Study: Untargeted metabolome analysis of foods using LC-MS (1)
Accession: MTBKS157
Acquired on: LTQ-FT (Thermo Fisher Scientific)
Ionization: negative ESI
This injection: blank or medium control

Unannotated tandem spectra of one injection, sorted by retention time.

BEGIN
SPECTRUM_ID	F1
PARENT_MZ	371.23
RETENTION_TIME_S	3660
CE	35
No.	m/z	intensité
1	281.22	25
2	303.22	74
3	310.05	33
4	327.13	64
5	328.29	33
6	332.98	63
7	335.28	210
8	337.34	25
9	353.31	999
10	355.40	86
END

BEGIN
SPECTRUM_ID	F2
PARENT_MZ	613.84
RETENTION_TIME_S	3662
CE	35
No.	m/z	intensité
1	425.56	120
2	548.39	999
3	567.02	120
4	595.36	97
END

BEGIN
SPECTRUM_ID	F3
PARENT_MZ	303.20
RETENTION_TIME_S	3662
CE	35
No.	m/z	intensité
1	146.96	14
2	241.04	29
3	256.97	17
4	259.23	38
5	285.20	999
6	287.30	19
END

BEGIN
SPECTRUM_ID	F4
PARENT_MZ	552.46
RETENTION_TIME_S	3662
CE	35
No.	m/z	intensité
1	221.78	888
2	456.28	999
3	484.37	319
4	506.31	791
5	507.21	363
6	513.92	248
7	515.91	750
8	516.76	425
9	528.63	286
10	533.92	307
END

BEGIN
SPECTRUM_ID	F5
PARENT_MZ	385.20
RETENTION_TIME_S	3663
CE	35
No.	m/z	intensité
1	273.29	73
2	298.06	77
3	327.43	96
4	339.15	210
5	341.03	293
6	349.58	224
7	350.20	819
8	362.34	95
9	367.23	999
10	369.36	132
END

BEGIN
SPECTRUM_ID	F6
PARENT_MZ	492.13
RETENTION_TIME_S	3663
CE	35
No.	m/z	intensité
1	445.29	999
2	446.42	298
3	448.25	140
4	454.23	508
5	455.32	262
6	456.19	971
7	457.44	78
8	463.22	103
9	473.84	225
10	474.75	175
END

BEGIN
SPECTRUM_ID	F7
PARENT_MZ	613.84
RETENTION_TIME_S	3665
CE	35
No.	m/z	intensité
1	421.56	445
2	441.26	415
3	465.66	503
4	525.85	520
5	546.47	482
6	567.19	901
7	569.10	547
8	578.46	999
9	595.80	487
10	596.80	388
END

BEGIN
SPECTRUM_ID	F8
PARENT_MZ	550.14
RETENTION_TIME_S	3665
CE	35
No.	m/z	intensité
1	201.98	529
2	219.90	473
3	436.55	267
4	446.94	152
5	454.22	999
6	503.45	618
7	512.13	467
8	514.14	885
9	518.40	179
10	531.87	379
END

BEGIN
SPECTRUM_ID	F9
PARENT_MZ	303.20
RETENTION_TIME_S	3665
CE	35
No.	m/z	intensité
1	146.96	18
2	241.27	34
3	243.28	13
4	260.00	18
5	267.22	16
6	269.24	18
7	274.86	11
8	283.22	16
9	285.19	999
10	287.22	29
END

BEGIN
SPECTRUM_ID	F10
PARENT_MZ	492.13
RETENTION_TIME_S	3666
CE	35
No.	m/z	intensité
1	428.98	61
2	431.14	43
3	445.46	340
4	446.49	103
5	448.93	35
6	454.36	269
7	455.23	115
8	456.26	999
9	457.16	46
10	473.88	111
END

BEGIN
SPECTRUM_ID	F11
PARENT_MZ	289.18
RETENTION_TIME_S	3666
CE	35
No.	m/z	intensité
1	160.90	13
2	215.27	11
3	245.11	25
4	253.11	24
5	271.25	999
6	273.37	39
END

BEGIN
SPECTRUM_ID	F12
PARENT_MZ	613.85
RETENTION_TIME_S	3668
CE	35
No.	m/z	intensité
1	260.14	230
2	281.06	232
3	472.22	241
4	490.74	245
5	545.82	426
6	567.44	999
7	569.09	400
8	595.21	646
9	596.28	481
10	598.51	344
END

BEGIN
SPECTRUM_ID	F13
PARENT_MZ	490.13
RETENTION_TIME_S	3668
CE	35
No.	m/z	intensité
1	410.68	37
2	426.66	34
3	444.12	75
4	445.21	57
5	446.35	53
6	454.28	999
7	455.23	150
8	471.34	61
9	472.38	126
10	481.03	30
END

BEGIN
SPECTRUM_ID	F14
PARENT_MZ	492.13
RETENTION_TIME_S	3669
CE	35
No.	m/z	intensité
1	346.23	31
2	357.64	23
3	418.52	26
4	445.34	250
5	446.55	61
6	448.35	36
7	454.19	405
8	455.18	93
9	456.31	999
10	474.32	49
END

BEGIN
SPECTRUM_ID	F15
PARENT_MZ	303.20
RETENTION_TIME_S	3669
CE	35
No.	m/z	intensité
1	146.99	24
2	207.31	15
3	228.97	15
4	241.11	18
5	257.22	19
6	259.06	40
7	267.19	29
8	274.92	32
9	285.19	999
10	287.23	41
END

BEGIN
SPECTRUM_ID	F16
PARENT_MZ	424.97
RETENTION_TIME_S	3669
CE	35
No.	m/z	intensité
1	351.06	169
2	380.34	197
3	381.33	314
4	386.01	135
5	388.24	229
6	388.99	343
7	394.44	268
8	395.53	146
9	407.21	999
10	424.98	147
END

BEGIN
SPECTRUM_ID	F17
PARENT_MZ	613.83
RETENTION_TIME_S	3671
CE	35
No.	m/z	intensité
1	512.75	345
2	517.98	455
3	521.86	251
4	547.27	511
5	567.66	999
6	569.75	398
7	571.99	316
8	576.82	275
9	578.33	295
10	595.57	479
END

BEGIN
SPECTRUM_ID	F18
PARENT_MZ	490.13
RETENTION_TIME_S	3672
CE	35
No.	m/z	intensité
1	382.94	180
2	389.29	77
3	443.91	173
4	444.98	73
5	447.07	102
6	452.19	185
7	454.25	999
8	471.45	115
9	472.67	141
10	480.56	117
END

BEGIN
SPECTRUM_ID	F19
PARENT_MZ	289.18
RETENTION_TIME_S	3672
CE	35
No.	m/z	intensité
1	201.35	11
2	242.74	19
3	245.07	42
4	245.93	14
5	253.19	12
6	266.43	15
7	271.16	999
8	273.20	19
END

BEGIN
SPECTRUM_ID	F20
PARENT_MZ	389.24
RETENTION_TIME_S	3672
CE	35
No.	m/z	intensité
1	293.02	218
2	295.25	122
3	331.21	116
4	343.18	674
5	344.74	168
6	351.28	143
7	352.44	277
8	353.28	665
9	371.16	999
10	373.32	121
END

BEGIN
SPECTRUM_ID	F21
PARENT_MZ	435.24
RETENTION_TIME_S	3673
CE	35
No.	m/z	intensité
1	363.50	173
2	371.21	164
3	389.21	469
4	398.33	513
5	399.46	308
6	400.27	381
7	407.35	232
8	417.09	999
9	418.03	318
10	435.03	543
END

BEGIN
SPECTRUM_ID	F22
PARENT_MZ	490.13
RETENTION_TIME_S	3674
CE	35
No.	m/z	intensité
1	443.74	142
2	445.34	78
3	447.07	35
4	452.33	138
5	454.14	999
6	455.11	41
7	471.42	214
8	472.06	67
9	473.33	125
10	490.49	34
END

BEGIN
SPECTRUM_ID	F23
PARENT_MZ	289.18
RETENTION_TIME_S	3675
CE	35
No.	m/z	intensité
1	163.11	13
2	242.89	18
3	244.97	56
4	253.98	21
5	271.22	999
6	273.26	46
END

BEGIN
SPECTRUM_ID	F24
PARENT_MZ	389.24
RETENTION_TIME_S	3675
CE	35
No.	m/z	intensité
1	274.82	69
2	293.06	131
3	343.19	277
4	344.88	121
5	345.76	105
6	351.26	104
7	352.06	127
8	353.15	127
9	371.33	999
10	372.20	87
END

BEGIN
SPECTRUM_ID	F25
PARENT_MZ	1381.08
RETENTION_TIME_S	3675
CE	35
No.	m/z	intensité
1	1308.36	999
END

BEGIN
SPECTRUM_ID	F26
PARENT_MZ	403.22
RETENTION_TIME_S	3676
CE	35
No.	m/z	intensité
1	247.11	212
2	323.24	189
3	331.16	318
4	357.31	881
5	359.22	808
6	365.13	614
7	366.10	218
8	367.13	420
9	385.03	999
10	386.40	238
END

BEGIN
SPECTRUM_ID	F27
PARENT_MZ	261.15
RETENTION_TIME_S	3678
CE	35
No.	m/z	intensité
1	243.09	999
2	245.07	22
END

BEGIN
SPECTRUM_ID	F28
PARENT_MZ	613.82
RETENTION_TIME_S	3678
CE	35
No.	m/z	intensité
1	543.99	309
2	555.65	257
3	566.78	999
4	568.04	677
5	568.90	480
6	576.21	460
7	577.33	375
8	577.95	674
9	595.16	829
10	596.10	899
END

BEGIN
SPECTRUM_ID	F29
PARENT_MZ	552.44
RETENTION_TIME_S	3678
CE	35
No.	m/z	intensité
1	203.87	199
2	221.79	520
3	456.32	999
4	506.10	142
5	509.05	158
6	514.12	362
7	516.23	824
8	517.08	175
9	534.59	179
10	535.24	196
END

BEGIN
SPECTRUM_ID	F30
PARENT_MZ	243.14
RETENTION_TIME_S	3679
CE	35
No.	m/z	intensité
1	92.88	82
2	174.97	140
3	181.06	127
4	183.15	320
5	197.21	91
6	199.18	999
7	206.99	174
8	225.15	687
9	225.86	123
10	227.17	716
END
